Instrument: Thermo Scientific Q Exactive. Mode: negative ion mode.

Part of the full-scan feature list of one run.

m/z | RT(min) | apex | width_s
91.030 | 1.90 | 3.3e4 | 21
94.005 | 1.90 | 2.9e4 | 23
344.285 | 1.90 | 2.7e4 | 2
479.286 | 1.90 | 2.6e4 | 5
556.261 | 1.90 | 2.5e4 | 4
158.956 | 1.90 | 2.3e4 | 8
269.249 | 1.91 | 1.4e5 | 4
317.250 | 1.91 | 1.3e5 | 4
345.282 | 1.91 | 1.2e5 | 5
279.233 | 1.91 | 1.0e5 | 4
424.183 | 1.91 | 1.0e5 | 6
306.014 | 1.91 | 9.8e4 | 3
380.156 | 1.91 | 9.3e4 | 6
435.202 | 1.91 | 9.0e4 | 2
379.197 | 1.91 | 8.7e4 | 7
365.267 | 1.91 | 8.3e4 | 4
408.187 | 1.91 | 7.5e4 | 6
226.007 | 1.91 | 7.4e4 | 5
454.193 | 1.91 | 6.0e4 | 5
319.176 | 1.91 | 5.7e4 | 8
227.005 | 1.91 | 5.4e4 | 4
236.096 | 1.91 | 5.0e4 | 10
86.025 | 1.91 | 5.0e4 | 7
183.992 | 1.91 | 4.9e4 | 61
540.266 | 1.91 | 4.9e4 | 6
195.077 | 1.91 | 4.7e4 | 14
165.067 | 1.91 | 4.6e4 | 8
436.182 | 1.91 | 4.6e4 | 6
359.208 | 1.91 | 4.4e4 | 7
327.181 | 1.91 | 4.3e4 | 10
394.172 | 1.91 | 4.3e4 | 5
197.061 | 1.91 | 4.2e4 | 12
558.276 | 1.91 | 3.9e4 | 4
148.970 | 1.91 | 3.7e4 | 5
512.235 | 1.91 | 3.7e4 | 5
452.214 | 1.91 | 3.7e4 | 4
314.026 | 1.91 | 3.6e4 | 4
339.290 | 1.91 | 3.6e4 | 7
359.171 | 1.91 | 3.6e4 | 12
420.188 | 1.91 | 3.5e4 | 8
422.203 | 1.91 | 3.3e4 | 6
424.219 | 1.91 | 3.2e4 | 5
289.166 | 1.91 | 3.1e4 | 12
319.140 | 1.91 | 2.9e4 | 17
337.236 | 1.92 | 1.4e5 | 4
315.254 | 1.92 | 1.2e5 | 3
253.217 | 1.92 | 1.0e5 | 4
301.006 | 1.92 | 8.6e4 | 2
275.150 | 1.92 | 8.3e4 | 5
267.091 | 1.92 | 8.3e4 | 2
311.259 | 1.92 | 7.9e4 | 3
384.188 | 1.92 | 7.8e4 | 4
375.202 | 1.92 | 7.7e4 | 7
213.186 | 1.92 | 7.6e4 | 4
263.150 | 1.92 | 6.4e4 | 3
321.192 | 1.92 | 6.3e4 | 5
302.985 | 1.92 | 5.9e4 | 4
391.198 | 1.92 | 5.6e4 | 9
303.181 | 1.92 | 5.6e4 | 6
303.145 | 1.92 | 5.2e4 | 6
357.192 | 1.92 | 4.9e4 | 9
345.192 | 1.92 | 4.8e4 | 10
313.165 | 1.92 | 4.3e4 | 11
277.144 | 1.92 | 4.2e4 | 4
345.155 | 1.92 | 3.9e4 | 7
387.203 | 1.92 | 3.9e4 | 15
331.140 | 1.92 | 3.7e4 | 7
433.244 | 1.92 | 3.5e4 | 10
343.176 | 1.92 | 3.4e4 | 12
301.129 | 1.92 | 3.3e4 | 10
431.229 | 1.92 | 3.3e4 | 7
393.213 | 1.92 | 3.2e4 | 9
449.239 | 1.92 | 3.1e4 | 5
168.067 | 1.92 | 2.9e4 | 24
463.255 | 1.92 | 2.7e4 | 6
285.207 | 1.93 | 1.4e5 | 2
193.108 | 1.93 | 1.3e5 | 4
317.161 | 1.93 | 1.3e5 | 6
129.092 | 1.93 | 1.3e5 | 15
253.145 | 1.93 | 1.2e5 | 4
313.238 | 1.93 | 1.2e5 | 3
241.145 | 1.93 | 1.1e5 | 2
243.196 | 1.93 | 1.0e5 | 3
229.144 | 1.93 | 1.0e5 | 2
287.223 | 1.93 | 9.4e4 | 2
331.176 | 1.93 | 9.4e4 | 6
295.228 | 1.93 | 9.1e4 | 3
241.108 | 1.93 | 8.7e4 | 10
226.987 | 1.93 | 8.7e4 | 2
301.166 | 1.93 | 8.7e4 | 4
211.134 | 1.93 | 8.4e4 | 9
227.129 | 1.93 | 8.3e4 | 3
333.156 | 1.93 | 8.3e4 | 8
301.015 | 1.93 | 8.1e4 | 2
217.108 | 1.93 | 8.0e4 | 5
289.129 | 1.93 | 7.9e4 | 4
187.134 | 1.93 | 7.6e4 | 3
243.160 | 1.93 | 7.5e4 | 2
215.165 | 1.93 | 7.3e4 | 2
347.171 | 1.93 | 7.2e4 | 8
315.145 | 1.93 | 7.0e4 | 5
242.213 | 1.93 | 7.0e4 | 2
299.150 | 1.93 | 6.9e4 | 9
309.171 | 1.93 | 6.9e4 | 2
335.171 | 1.93 | 6.3e4 | 8
285.171 | 1.93 | 6.2e4 | 4
287.150 | 1.93 | 5.9e4 | 4
329.161 | 1.93 | 5.8e4 | 4
201.150 | 1.93 | 5.6e4 | 3
351.166 | 1.93 | 5.5e4 | 3
224.166 | 1.93 | 5.4e4 | 2
257.103 | 1.93 | 5.4e4 | 4
389.218 | 1.93 | 5.3e4 | 4
153.092 | 1.93 | 5.2e4 | 15
234.150 | 1.93 | 5.1e4 | 4
299.186 | 1.93 | 5.0e4 | 2
373.187 | 1.93 | 5.0e4 | 9
287.186 | 1.93 | 4.8e4 | 5
285.134 | 1.93 | 4.7e4 | 2
257.176 | 1.93 | 4.6e4 | 3
405.213 | 1.93 | 4.4e4 | 9
229.181 | 1.93 | 4.4e4 | 2
327.218 | 1.93 | 4.0e4 | 2
163.024 | 1.93 | 3.9e4 | 16
180.030 | 1.93 | 3.6e4 | 4
154.087 | 1.93 | 3.6e4 | 11
389.182 | 1.93 | 2.8e4 | 3
171.066 | 1.94 | 1.5e5 | 21
133.992 | 1.94 | 1.4e5 | 3
159.103 | 1.94 | 1.4e5 | 4
201.113 | 1.94 | 1.1e5 | 5
164.035 | 1.94 | 1.1e5 | 5
243.124 | 1.94 | 1.1e5 | 10
126.936 | 1.94 | 1.1e5 | 2
229.108 | 1.94 | 9.4e4 | 5
128.933 | 1.94 | 8.8e4 | 2
275.114 | 1.94 | 7.7e4 | 4
257.139 | 1.94 | 7.0e4 | 6
327.254 | 1.94 | 6.4e4 | 3
166.051 | 1.94 | 6.4e4 | 4
197.082 | 1.94 | 5.5e4 | 7
375.034 | 1.94 | 5.3e4 | 2
245.139 | 1.94 | 5.2e4 | 7
150.989 | 1.94 | 5.1e4 | 5
315.181 | 1.94 | 5.0e4 | 3
307.140 | 1.94 | 4.6e4 | 11
197.118 | 1.94 | 4.3e4 | 4
287.114 | 1.94 | 4.1e4 | 3
139.113 | 1.94 | 4.0e4 | 6
211.098 | 1.94 | 3.6e4 | 4
175.097 | 1.94 | 3.4e4 | 8
155.035 | 1.94 | 3.3e4 | 17
141.092 | 1.94 | 3.2e4 | 30
217.072 | 1.94 | 2.8e4 | 43
139.051 | 1.94 | 2.7e4 | 18
111.082 | 1.94 | 2.7e4 | 21
115.004 | 1.95 | 1.1e5 | 5
177.077 | 1.95 | 8.6e4 | 45
120.987 | 1.95 | 6.1e4 | 8
84.022 | 1.95 | 4.5e4 | 4
158.090 | 1.95 | 3.1e4 | 32
161.082 | 1.96 | 6.5e4 | 19
228.979 | 1.96 | 2.6e4 | 4
171.958 | 1.97 | 1.5e5 | 15
182.922 | 1.97 | 8.2e4 | 4
173.956 | 1.97 | 7.3e4 | 14
121.072 | 1.97 | 6.2e4 | 8
80.917 | 1.97 | 4.1e4 | 10
78.919 | 1.97 | 3.4e4 | 12
136.991 | 1.98 | 3.0e4 | 6
318.974 | 1.98 | 2.4e4 | 37
356.904 | 1.98 | 1.9e4 | 4
115.080 | 1.98 | 1.8e4 | 29
191.092 | 1.99 | 4.3e4 | 49
105.955 | 1.99 | 3.8e4 | 11
186.085 | 1.99 | 2.9e4 | 31
100.986 | 1.99 | 2.8e4 | 33
139.040 | 1.99 | 2.8e4 | 18
480.985 | 1.99 | 2.5e4 | 29
268.924 | 1.99 | 2.5e4 | 34
89.051 | 1.99 | 2.0e4 | 29
217.108 | 2.00 | 4.8e4 | 8
102.028 | 2.00 | 1.9e4 | 7
143.915 | 2.01 | 8.9e4 | 47
152.043 | 2.01 | 1.8e4 | 6
92.034 | 2.02 | 2.9e4 | 33
201.983 | 2.02 | 2.6e4 | 66
349.187 | 2.02 | 2.3e4 | 92
171.020 | 2.02 | 2.2e4 | 3
191.056 | 2.02 | 2.1e4 | 41
126.020 | 2.02 | 2.0e4 | 4
247.938 | 2.02 | 1.8e4 | 6
307.078 | 2.02 | 1.6e4 | 7
299.006 | 2.03 | 7.5e4 | 70
220.996 | 2.03 | 3.6e4 | 78
83.050 | 2.03 | 2.6e4 | 5
160.061 | 2.03 | 1.9e4 | 5
152.047 | 2.03 | 1.7e4 | 8
240.059 | 2.03 | 1.7e4 | 13
352.946 | 2.04 | 5.8e4 | 33
156.067 | 2.04 | 2.2e4 | 81
450.980 | 2.04 | 2.1e4 | 15
186.077 | 2.04 | 2.1e4 | 78
109.066 | 2.04 | 1.7e4 | 6
103.957 | 2.05 | 6.0e4 | 29
144.067 | 2.05 | 3.3e4 | 47
139.015 | 2.05 | 3.2e4 | 67
112.004 | 2.05 | 1.9e4 | 35
180.067 | 2.05 | 1.9e4 | 18
492.990 | 2.05 | 1.8e4 | 13
165.997 | 2.05 | 1.7e4 | 9
410.987 | 2.06 | 3.5e4 | 30
144.074 | 2.06 | 2.9e4 | 42
179.919 | 2.06 | 2.8e4 | 19
224.803 | 2.06 | 2.4e4 | 17
88.998 | 2.06 | 1.9e4 | 34
164.072 | 2.06 | 1.7e4 | 2
346.260 | 2.06 | 1.6e4 | 7
108.022 | 2.06 | 1.6e4 | 22
99.926 | 2.07 | 1.1e5 | 70
182.922 | 2.07 | 8.0e4 | 14
310.935 | 2.07 | 5.0e4 | 33
158.082 | 2.07 | 3.8e4 | 32
159.869 | 2.07 | 2.8e4 | 35
113.036 | 2.07 | 2.2e4 | 24
159.887 | 2.07 | 2.1e4 | 12
199.009 | 2.07 | 1.9e4 | 10
148.970 | 2.07 | 1.7e4 | 4
225.113 | 2.07 | 1.7e4 | 3
157.051 | 2.08 | 1.3e5 | 24
149.945 | 2.08 | 7.3e4 | 31
256.996 | 2.08 | 3.4e4 | 36
302.948 | 2.08 | 1.7e4 | 4
160.070 | 2.08 | 1.6e4 | 8
112.947 | 2.08 | 1.5e4 | 12
391.021 | 2.08 | 1.5e4 | 7
174.992 | 2.09 | 1.2e5 | 93
114.936 | 2.09 | 9.0e4 | 105
294.904 | 2.09 | 4.5e4 | 34
124.052 | 2.09 | 3.9e4 | 18
334.896 | 2.09 | 3.4e4 | 33
97.041 | 2.09 | 2.3e4 | 60
469.029 | 2.09 | 2.3e4 | 30
125.024 | 2.09 | 2.1e4 | 32
120.017 | 2.09 | 1.9e4 | 50
154.990 | 2.09 | 1.7e4 | 13
144.975 | 2.10 | 4.0e4 | 35
130.087 | 2.10 | 3.7e4 | 50
137.991 | 2.10 | 3.1e4 | 86
123.009 | 2.10 | 1.9e4 | 49
74.024 | 2.10 | 1.5e4 | 18
182.010 | 2.10 | 1.4e4 | 8
195.077 | 2.11 | 2.1e4 | 10
76.012 | 2.11 | 1.9e4 | 22
134.025 | 2.11 | 1.9e4 | 9
228.932 | 2.12 | 7.8e4 | 36
105.955 | 2.12 | 3.8e4 | 12
189.077 | 2.12 | 3.4e4 | 98
143.023 | 2.12 | 3.1e4 | 77
381.009 | 2.12 | 2.4e4 | 34
331.959 | 2.12 | 1.9e4 | 31
147.023 | 2.12 | 1.6e4 | 5
152.043 | 2.12 | 1.6e4 | 4
175.061 | 2.13 | 6.2e4 | 104
147.066 | 2.13 | 5.3e4 | 38
146.046 | 2.13 | 2.9e4 | 50
299.223 | 2.13 | 2.5e4 | 8
220.944 | 2.13 | 2.4e4 | 30
313.910 | 2.13 | 2.0e4 | 32
298.156 | 2.13 | 1.7e4 | 4
405.213 | 2.13 | 1.7e4 | 6
368.977 | 2.14 | 4.0e4 | 31
172.958 | 2.14 | 3.5e4 | 91
235.974 | 2.14 | 3.3e4 | 93
434.948 | 2.14 | 2.4e4 | 33
176.083 | 2.14 | 1.8e4 | 13
280.957 | 2.14 | 1.7e4 | 4
130.051 | 2.15 | 4.6e4 | 70
153.031 | 2.15 | 2.8e4 | 78
355.920 | 2.15 | 2.0e4 | 11
202.029 | 2.15 | 1.7e4 | 10
124.002 | 2.15 | 1.7e4 | 15
289.087 | 2.15 | 1.6e4 | 9
241.144 | 2.15 | 1.6e4 | 9
112.999 | 2.16 | 3.5e4 | 60
96.009 | 2.16 | 3.1e4 | 41
83.050 | 2.16 | 2.7e4 | 7
225.995 | 2.16 | 2.3e4 | 35
172.098 | 2.16 | 2.2e4 | 27
134.036 | 2.16 | 2.0e4 | 9
160.954 | 2.16 | 1.9e4 | 6
217.108 | 2.17 | 4.7e4 | 6
95.980 | 2.17 | 1.8e4 | 16
158.956 | 2.17 | 1.6e4 | 8
346.260 | 2.17 | 1.5e4 | 4
115.004 | 2.18 | 9.1e4 | 37
140.036 | 2.18 | 2.3e4 | 31
179.035 | 2.18 | 1.6e4 | 11
183.984 | 2.18 | 1.5e4 | 9
120.988 | 2.19 | 4.4e4 | 15
118.994 | 2.19 | 4.3e4 | 15
116.072 | 2.21 | 2.8e4 | 57
120.988 | 2.21 | 2.5e4 | 15
315.181 | 2.21 | 1.9e4 | 18
344.958 | 2.21 | 1.8e4 | 11
83.050 | 2.22 | 3.0e4 | 4
132.982 | 2.22 | 2.3e4 | 78
217.108 | 2.23 | 4.7e4 | 3
170.090 | 2.23 | 1.6e4 | 4
398.982 | 2.24 | 3.1e4 | 36
125.036 | 2.24 | 2.8e4 | 55
162.020 | 2.24 | 2.5e4 | 87
285.207 | 2.24 | 2.3e4 | 11
135.051 | 2.24 | 1.5e4 | 8
260.122 | 2.25 | 1.9e4 | 95
519.347 | 2.25 | 1.6e4 | 4
120.020 | 2.25 | 1.5e4 | 14
102.020 | 2.26 | 2.2e4 | 31
240.059 | 2.26 | 1.8e4 | 9
156.075 | 2.26 | 1.8e4 | 18
87.003 | 2.26 | 1.6e4 | 8
119.077 | 2.27 | 4.3e4 | 12
121.073 | 2.27 | 4.1e4 | 7
121.039 | 2.27 | 4.0e4 | 44
88.012 | 2.27 | 1.6e4 | 15
160.070 | 2.28 | 1.8e4 | 10
217.108 | 2.29 | 4.9e4 | 8
238.994 | 2.29 | 3.3e4 | 92
197.118 | 2.29 | 1.8e4 | 7
180.034 | 2.29 | 1.8e4 | 4
121.073 | 2.30 | 2.4e4 | 13
145.014 | 2.30 | 1.8e4 | 18
200.174 | 2.30 | 1.6e4 | 4
159.030 | 2.30 | 1.4e4 | 4
112.015 | 2.31 | 2.5e4 | 45
215.010 | 2.31 | 2.0e4 | 31
199.009 | 2.31 | 1.9e4 | 16
269.249 | 2.31 | 1.6e4 | 7
241.181 | 2.32 | 1.7e4 | 4
144.024 | 2.32 | 1.7e4 | 5
346.260 | 2.32 | 1.7e4 | 5
247.984 | 2.32 | 1.6e4 | 6
240.968 | 2.32 | 1.5e4 | 4
92.012 | 2.33 | 1.7e4 | 18
123.034 | 2.34 | 2.0e4 | 50
375.202 | 2.34 | 1.9e4 | 15
247.938 | 2.34 | 1.9e4 | 9
71.014 | 2.35 | 1.4e5 | 12
180.030 | 2.35 | 1.6e4 | 10
168.999 | 2.35 | 1.5e4 | 3
158.956 | 2.36 | 2.0e4 | 12
272.922 | 2.36 | 1.7e4 | 6
460.330 | 2.36 | 1.5e4 | 5
322.967 | 2.36 | 1.5e4 | 7
345.192 | 2.36 | 1.5e4 | 8
287.150 | 2.37 | 1.6e4 | 10
289.087 | 2.37 | 1.5e4 | 7
344.958 | 2.37 | 1.4e4 | 4
238.969 | 2.38 | 5.2e4 | 51
118.994 | 2.38 | 3.6e4 | 2
160.061 | 2.38 | 1.8e4 | 7
102.028 | 2.38 | 1.8e4 | 17
195.077 | 2.38 | 1.7e4 | 9
124.002 | 2.38 | 1.7e4 | 5
215.129 | 2.38 | 1.7e4 | 18
139.023 | 2.38 | 1.4e4 | 5
199.059 | 2.39 | 1.8e4 | 8
221.067 | 2.39 | 1.7e4 | 8
180.067 | 2.39 | 1.6e4 | 15
133.051 | 2.40 | 7.2e4 | 39
147.023 | 2.40 | 1.6e4 | 13
183.037 | 2.40 | 1.5e4 | 5
119.077 | 2.41 | 4.5e4 | 7
121.073 | 2.41 | 4.0e4 | 5
106.024 | 2.41 | 2.2e4 | 28
392.938 | 2.41 | 1.6e4 | 4
180.041 | 2.41 | 1.5e4 | 11
230.103 | 2.41 | 1.5e4 | 8
237.974 | 2.42 | 2.1e4 | 55
405.213 | 2.42 | 1.8e4 | 15
175.097 | 2.42 | 1.7e4 | 18
391.021 | 2.42 | 1.6e4 | 5
154.991 | 2.42 | 1.4e4 | 10
271.191 | 2.44 | 1.9e4 | 7
294.179 | 2.44 | 1.7e4 | 32
165.997 | 2.44 | 1.5e4 | 16
155.046 | 2.47 | 1.7e4 | 14
180.033 | 2.47 | 1.7e4 | 8
115.001 | 2.47 | 1.5e4 | 8
200.174 | 2.47 | 1.5e4 | 9
112.947 | 2.47 | 1.4e4 | 3
172.098 | 2.49 | 1.7e4 | 24
138.860 | 2.50 | 3.3e4 | 38
120.988 | 2.50 | 2.4e4 | 8
346.260 | 2.50 | 1.9e4 | 25
129.869 | 2.50 | 1.7e4 | 7
225.113 | 2.50 | 1.6e4 | 9
121.072 | 2.51 | 3.7e4 | 10
241.145 | 2.51 | 1.6e4 | 6
288.008 | 2.51 | 1.6e4 | 10
